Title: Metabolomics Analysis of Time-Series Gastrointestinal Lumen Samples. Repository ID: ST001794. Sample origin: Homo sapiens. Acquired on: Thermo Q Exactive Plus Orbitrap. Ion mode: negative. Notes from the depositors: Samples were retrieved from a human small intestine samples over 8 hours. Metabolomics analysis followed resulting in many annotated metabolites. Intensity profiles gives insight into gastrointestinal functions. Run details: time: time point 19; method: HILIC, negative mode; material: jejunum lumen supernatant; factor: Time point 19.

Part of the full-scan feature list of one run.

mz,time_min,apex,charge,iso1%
189.056,2.97,1.4e5,1,8
98.938,2.97,1.2e5,-,-
263.022,2.97,8.6e4,-,-
102.930,2.97,7.8e4,-,-
132.866,2.97,4.0e5,-,-
102.955,2.97,1.8e5,-,-
111.005,2.98,1.4e5,-,-
145.922,2.98,8.0e4,-,-
104.952,2.98,6.1e4,-,-
115.019,2.98,1.2e5,-,-
173.925,2.98,1.2e5,-,-
204.065,2.98,6.8e4,1,17
116.919,2.98,1.6e5,1,9
129.035,2.98,5.9e4,-,-
213.014,2.98,5.9e4,-,-
113.925,3.00,7.0e4,-,-
84.007,3.00,2.7e5,-,-
138.986,3.00,1.4e5,-,-
182.044,3.00,8.5e4,-,-
109.007,3.01,8.9e4,-,-
107.011,3.02,1.1e5,-,-
85.003,3.02,1.0e5,-,-
134.893,3.02,2.0e5,-,-
198.953,3.02,7.2e4,-,-
160.934,3.03,3.5e5,-,-
221.902,3.03,2.0e5,-,-
140.982,3.03,6.9e4,-,-
92.926,3.03,3.7e5,-,-
174.963,3.03,1.7e5,-,-
177.911,3.03,7.7e4,-,-
176.959,3.03,7.0e4,-,-
142.977,3.03,8.3e4,-,-
152.017,3.03,8.0e4,-,-
132.866,3.03,3.8e5,-,-
94.923,3.03,2.3e5,-,-
153.014,3.03,1.0e5,-,-
159.938,3.03,9.6e4,-,-
213.878,3.03,8.2e4,-,-
223.899,3.03,7.7e4,-,-
179.013,3.03,6.3e4,-,-
133.990,3.04,3.7e5,-,-
134.893,3.04,1.8e5,-,-
205.013,3.04,6.3e4,-,-
103.038,3.05,1.6e5,-,-
89.023,3.05,3.5e5,-,-
135.009,3.05,9.0e4,-,-
133.990,3.06,4.1e5,-,-
89.004,3.06,1.0e5,-,-
103.038,3.07,1.4e5,-,-
119.945,3.07,1.2e5,-,-
133.990,3.08,4.0e5,1,5
104.019,3.08,6.3e4,-,-
132.866,3.08,3.5e5,-,-
112.984,3.09,5.0e5,-,-
89.023,3.09,3.4e5,-,-
116.919,3.09,1.5e5,-,-
132.866,3.09,3.4e5,-,-
105.016,3.09,1.1e5,-,-
116.927,3.09,3.9e5,-,-
103.038,3.09,1.6e5,-,-
236.008,3.09,9.1e4,-,-
133.990,3.10,4.0e5,-,-
246.037,3.10,6.6e4,1,14
132.866,3.11,3.8e5,-,-
102.955,3.11,8.6e4,-,-
183.081,3.12,1.2e5,-,-
135.009,3.14,9.5e4,-,-
89.023,3.14,3.5e5,-,-
119.945,3.15,1.3e5,-,-
103.038,3.15,1.6e5,-,-
102.955,3.15,1.0e5,-,-
138.986,3.16,8.4e4,-,-
140.984,3.17,1.1e5,-,-
96.958,3.18,1.4e5,-,-
92.926,3.18,3.4e5,-,-
132.866,3.19,3.3e5,-,-
96.958,3.19,1.4e5,-,-
112.984,3.21,4.8e5,-,-
103.038,3.21,1.6e5,-,-
92.926,3.22,3.6e5,-,-
94.923,3.22,2.5e5,-,-
134.893,3.22,1.2e5,-,-
65.013,3.22,3.2e5,-,-
85.003,3.22,9.8e4,-,-
138.986,3.22,8.1e4,-,-
92.926,3.23,3.7e5,-,-
112.984,3.23,4.7e5,-,-
102.955,3.23,1.0e5,-,-
132.866,3.24,3.7e5,-,-
103.038,3.24,1.6e5,-,-
85.003,3.24,8.7e4,-,-
190.053,3.24,7.6e4,-,-
113.925,3.25,6.3e4,-,-
138.986,3.25,7.9e4,-,-
112.984,3.26,4.9e5,-,-
89.023,3.28,3.6e5,-,-
134.893,3.28,1.3e5,-,-
140.984,3.28,1.0e5,-,-
99.924,3.28,8.5e4,-,-
113.925,3.28,6.5e4,-,-
